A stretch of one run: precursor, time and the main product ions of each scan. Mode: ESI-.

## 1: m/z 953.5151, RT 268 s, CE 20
540.1646;21
541.1682;21
542.1657;11
553.1794;6
554.1822;17
555.1877;49
556.1906;42
557.1898;25
558.1960;6
626.2032;7
627.2056;14
628.2094;12
629.2084;6
906.5065;15
907.5090;11
908.5201;6
951.5120;56
953.5152;100

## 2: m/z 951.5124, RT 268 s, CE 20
497.1878;2
540.1660;19
541.1679;10
542.1696;3
551.1908;2
553.1769;4
554.1812;16
555.1880;43
556.1893;18
557.1912;8
626.2036;10
627.2099;11
628.2153;6
629.2167;2
905.5078;11
906.5077;8
907.5139;5
951.5115;100

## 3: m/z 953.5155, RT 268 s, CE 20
540.1662;20
541.1688;18
542.1653;10
554.1807;17
555.1885;46
556.1902;38
557.1912;23
558.1909;6
626.2010;8
627.2053;13
628.2112;13
629.2139;7
905.5085;6
906.5093;14
907.5135;10
908.5149;5
951.5139;55
953.5167;100

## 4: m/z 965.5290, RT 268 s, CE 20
497.1717;3
526.1855;2
540.1667;17
541.1718;9
542.1716;2
553.1549;2
554.1794;13
555.1855;45
556.1931;14
557.1927;4
567.1844;2
626.2066;17
627.2161;7
628.1992;6
632.9993;2
905.5015;7
906.5225;6
965.5327;100

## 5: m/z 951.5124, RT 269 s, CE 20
540.1664;18
541.1686;8
542.1670;4
550.1855;2
551.1943;3
553.1754;3
554.1808;13
555.1888;41
556.1911;17
557.1923;7
626.2048;9
627.2091;9
628.2145;6
629.2192;2
905.5023;11
906.5133;8
907.5150;5
951.5132;100

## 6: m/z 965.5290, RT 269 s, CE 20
483.1718;6
497.1822;5
498.1867;3
540.1697;18
541.1629;5
551.1993;3
554.1814;17
555.1842;54
555.4761;4
556.1833;16
557.1838;12
570.2160;5
615.6518;9
626.1987;9
628.2043;3
905.5042;11
906.5229;6
965.5364;100

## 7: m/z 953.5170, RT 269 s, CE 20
540.1611;19
541.1691;14
542.1653;11
553.1779;5
554.1833;15
555.1886;42
556.1905;39
557.1902;21
558.1923;6
626.2026;7
627.2098;13
628.2104;11
905.5123;5
906.5140;13
907.5093;10
908.5212;5
951.5139;55
953.5164;100

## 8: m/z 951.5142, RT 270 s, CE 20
540.1663;17
541.1685;8
542.1679;4
550.1818;2
551.1840;2
553.1779;3
554.1793;14
555.1884;40
556.1912;19
557.1888;7
626.2027;9
627.2081;10
628.2092;5
629.2072;2
905.5085;9
906.5109;8
907.5167;6
951.5121;100

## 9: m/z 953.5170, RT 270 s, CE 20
540.1638;19
541.1682;17
542.1667;8
553.1777;5
554.1797;13
555.1862;44
556.1916;37
557.1936;25
558.1942;4
626.2041;9
627.2065;14
628.2104;12
629.2100;6
905.5071;5
906.5110;13
907.5064;9
951.5134;55
953.5155;100

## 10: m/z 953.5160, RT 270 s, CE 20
540.1672;15
541.1690;18
542.1644;12
554.1836;13
555.1884;46
556.1877;37
557.1896;22
558.1955;5
626.1974;7
627.2071;14
628.2142;10
629.2158;7
905.5110;5
906.5046;13
907.5161;13
908.5198;5
951.5141;57
953.5169;100

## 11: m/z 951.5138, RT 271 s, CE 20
497.1803;2
540.1671;17
541.1699;8
542.1678;4
551.1841;2
553.1702;3
554.1816;12
555.1884;38
556.1920;18
557.1928;6
626.1995;8
627.2059;9
628.2133;5
629.2133;2
905.5069;12
906.5087;8
907.5104;6
951.5132;100

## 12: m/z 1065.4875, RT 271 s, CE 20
100.9327;35
158.9765;100
497.1814;6
540.1786;10
551.2106;5
555.2051;10
635.1202;6
661.1338;11
680.0988;7
710.1362;13
711.1453;30
712.1543;34
713.1439;12
965.4417;4
989.4052;4
1007.4418;11
1008.4674;7
1065.4958;42

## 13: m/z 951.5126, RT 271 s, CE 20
497.1835;2
540.1650;18
541.1688;7
542.1616;2
550.1954;2
553.1726;3
554.1821;11
555.1893;38
556.1890;19
557.1963;5
569.2084;2
626.2041;8
627.2076;10
628.2118;4
905.5091;10
906.5140;5
907.5109;5
951.5127;100

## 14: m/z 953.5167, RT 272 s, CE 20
540.1678;15
541.1713;19
542.1685;13
553.1800;5
554.1799;17
555.1867;42
556.1901;33
557.1884;25
627.2085;12
628.2065;8
629.2104;5
905.4995;7
906.5085;12
907.5107;12
908.5253;5
909.5280;4
951.5132;54
953.5127;100

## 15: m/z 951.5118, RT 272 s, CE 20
540.1686;15
541.1690;6
542.1722;3
551.1915;2
553.1694;2
554.1848;12
555.1891;40
556.1906;20
557.1894;5
626.2040;9
627.2026;10
628.2198;5
629.2236;2
905.4969;11
906.5071;5
907.5219;4
908.5286;2
951.5092;100

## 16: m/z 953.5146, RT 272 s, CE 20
539.1957;4
540.1633;13
541.1364;6
541.1699;12
542.1689;7
554.1815;10
555.1846;41
556.1913;36
557.1890;19
558.1885;6
626.2160;9
627.2095;13
628.2124;12
906.5150;9
907.5157;11
908.5155;7
951.5167;45
953.5198;100

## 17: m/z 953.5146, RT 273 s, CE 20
540.1605;17
541.1666;23
542.1718;12
554.1716;13
555.1950;33
556.1902;30
557.1845;22
558.4081;9
604.2546;5
626.1921;7
627.2041;17
628.1892;8
629.2414;6
906.5118;13
907.5109;12
951.5174;56
951.6111;6
953.5214;100

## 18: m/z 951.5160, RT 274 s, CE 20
194.9303;7
537.1816;2
540.1740;13
541.1636;6
551.2061;3
553.1996;3
554.1797;10
555.1859;26
556.1834;10
557.1757;3
581.1733;2
626.1788;7
626.2176;5
628.2157;4
905.4985;5
906.4188;2
906.5105;6
951.5152;100

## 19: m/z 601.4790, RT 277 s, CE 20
119.1402;1
122.0354;1
125.0214;5
136.0487;2
237.2286;3
253.2585;2
262.0726;1
277.2517;1
279.2426;3
487.5238;3
513.4746;2
524.1680;1
557.4922;12
558.5043;2
559.4802;1
583.4822;1
601.4798;100

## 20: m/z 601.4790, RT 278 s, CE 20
107.0183;18
125.0111;18
125.0236;53
233.2180;16
237.2137;19
237.2268;47
239.2310;13
255.2744;28
277.2581;63
279.2466;28
488.4970;14
492.4846;25
540.4880;14
557.4310;14
557.4907;100
558.4714;37
558.5195;13
559.5148;18

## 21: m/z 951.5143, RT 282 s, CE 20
523.2004;3
540.1635;21
541.1736;9
542.1742;4
551.1971;3
553.1642;3
554.1854;15
555.1895;52
556.1890;23
557.2047;11
626.2145;11
627.2052;7
628.2115;6
629.2251;3
905.5055;6
906.5137;9
907.5334;7
951.5105;100

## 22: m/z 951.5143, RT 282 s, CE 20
482.1442;2
497.1844;3
540.1693;21
541.1619;6
542.1500;6
551.1948;4
554.1778;20
555.1835;47
556.1976;20
557.1920;9
626.1981;7
627.1995;16
628.1954;2
905.5009;8
906.5244;5
907.5203;7
915.0911;3
951.5129;100

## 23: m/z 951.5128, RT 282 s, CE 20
540.1626;34
541.1597;11
542.1709;3
554.1763;8
554.2053;4
555.1832;46
556.1881;19
557.1810;5
567.1671;3
569.1994;4
626.1979;10
627.2119;9
628.2072;5
905.5169;11
906.5094;8
907.5061;4
909.5401;2
951.5071;100

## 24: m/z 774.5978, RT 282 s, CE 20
110.9854;45
598.5657;2
774.5980;100

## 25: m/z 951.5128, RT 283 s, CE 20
497.1755;4
540.1631;21
541.1781;6
551.1870;3
553.1668;5
554.1859;10
555.1898;47
556.1914;26
557.1866;6
557.3668;3
561.1107;3
626.1954;10
627.2108;8
628.2142;3
905.5110;11
906.5091;7
907.5133;7
951.5096;100

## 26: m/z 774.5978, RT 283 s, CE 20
110.9794;17
110.9854;34
390.2554;3
774.6018;100

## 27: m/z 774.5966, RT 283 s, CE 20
110.9858;63
774.6036;100

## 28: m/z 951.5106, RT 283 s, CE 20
540.1572;21
541.1724;10
542.1678;6
551.1912;4
554.1813;11
555.1855;41
556.1933;18
557.1949;8
568.1932;4
569.2141;3
626.2010;7
626.2873;3
627.2162;5
628.2018;3
905.4969;8
906.5128;5
907.5388;10
951.5101;100

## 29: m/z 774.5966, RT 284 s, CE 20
110.9847;47
111.0249;2
112.9881;2
774.6025;100

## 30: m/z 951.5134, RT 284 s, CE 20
495.1701;4
540.1688;20
541.1655;11
542.1715;3
553.1823;3
554.1760;19
555.0920;3
555.1834;58
556.1954;27
557.1904;12
568.1798;4
626.2021;9
627.1971;11
628.2098;4
905.4995;9
906.5063;6
907.5204;5
951.5137;100

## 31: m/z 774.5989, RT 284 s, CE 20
110.9853;38
111.9814;1
112.9942;2
141.8586;1
390.2486;3
590.7407;2
774.5992;100

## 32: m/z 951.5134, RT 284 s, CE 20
489.8514;3
540.1674;21
541.1669;7
542.1783;5
553.1756;7
554.1789;8
555.1855;50
556.1908;21
557.1866;5
569.1886;3
569.2171;3
626.1970;7
627.2082;9
628.2134;6
905.5038;8
906.5049;10
907.5166;4
951.5111;100

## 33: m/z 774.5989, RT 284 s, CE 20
110.9861;63
112.9866;4
439.4104;2
758.2591;2
774.6010;100

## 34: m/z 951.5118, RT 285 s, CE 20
540.1664;20
541.1679;7
554.1771;20
555.1447;4
555.1910;50
556.1866;30
557.1938;7
596.1871;4
609.1935;11
626.2036;10
627.2097;10
628.2189;5
905.4899;11
906.5387;8
907.5275;7
908.5009;4
934.8855;7
951.5111;100

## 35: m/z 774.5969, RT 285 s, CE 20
110.9872;46
111.0186;5
123.1021;1
774.5983;100

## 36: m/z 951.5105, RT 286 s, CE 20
540.1658;25
541.1648;13
542.1705;5
554.1769;10
555.1898;60
556.1482;5
556.1916;32
557.1925;5
558.1800;4
626.1850;7
626.2143;4
627.2025;8
630.1752;6
905.5503;5
906.5067;12
907.5154;8
937.8047;9
951.5050;100

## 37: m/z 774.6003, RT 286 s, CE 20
110.9860;33
379.0987;3
743.2185;1
761.6286;1
774.5988;100

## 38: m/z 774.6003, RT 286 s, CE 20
110.9877;60
130.1736;3
280.2295;3
774.6012;100

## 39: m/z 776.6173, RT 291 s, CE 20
110.9826;96
140.1444;4
776.6107;100

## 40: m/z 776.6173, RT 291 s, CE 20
110.9867;41
383.3452;2
776.6155;100

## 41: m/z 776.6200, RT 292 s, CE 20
110.9864;80
111.0975;3
776.6185;100

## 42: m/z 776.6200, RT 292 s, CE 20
110.9860;33
776.6221;100

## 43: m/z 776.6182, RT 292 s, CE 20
102.1228;2
110.9856;38
776.6187;100

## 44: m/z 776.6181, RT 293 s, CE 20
110.9835;35
776.6168;100

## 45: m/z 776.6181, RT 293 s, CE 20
110.9845;49
149.0522;3
166.0109;5
776.6161;100

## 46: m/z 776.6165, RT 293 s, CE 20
110.9857;51
542.8282;2
776.6154;100

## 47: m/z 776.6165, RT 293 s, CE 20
110.9849;38
776.6165;100

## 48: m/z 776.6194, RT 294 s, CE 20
110.9864;50
288.7198;4
776.6186;100

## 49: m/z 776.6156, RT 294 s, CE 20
110.9857;44
111.0546;6
776.6163;100

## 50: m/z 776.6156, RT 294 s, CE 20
110.9854;54
616.1729;6
776.6182;100

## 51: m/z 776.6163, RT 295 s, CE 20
110.9851;59
111.0309;2
111.0693;3
366.1516;4
776.6237;100

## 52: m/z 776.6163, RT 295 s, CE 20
110.9851;50
776.6151;100

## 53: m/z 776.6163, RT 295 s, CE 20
110.9864;44
112.9925;3
228.2016;1
498.1696;2
776.6204;100

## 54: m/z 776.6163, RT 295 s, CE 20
110.9860;90
478.0143;8
776.6194;100

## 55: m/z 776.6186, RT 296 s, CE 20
110.9846;59
160.8421;2
491.1228;2
695.7614;2
776.6162;100

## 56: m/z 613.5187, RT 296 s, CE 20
493.4652;100
494.4655;34
495.4685;17

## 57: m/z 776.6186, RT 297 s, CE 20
110.9614;1
110.9855;34
111.9909;2
160.8478;1
160.8614;1
776.6214;100

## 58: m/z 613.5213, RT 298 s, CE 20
493.4656;100
494.4661;35
495.4744;4

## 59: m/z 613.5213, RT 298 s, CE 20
237.2249;3
493.4676;100
494.4664;46
494.5576;5
496.4717;5

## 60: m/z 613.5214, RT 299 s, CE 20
449.4706;5
493.4654;100
494.4641;41
495.4831;26
496.4527;3

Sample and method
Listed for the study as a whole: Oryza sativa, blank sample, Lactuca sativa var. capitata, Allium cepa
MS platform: Waters Xevo G2 Q-Tof
Sample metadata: tissue: leaf, stem; cultivar: Kerutama; growth med: soil (promix and vermiculite)
Data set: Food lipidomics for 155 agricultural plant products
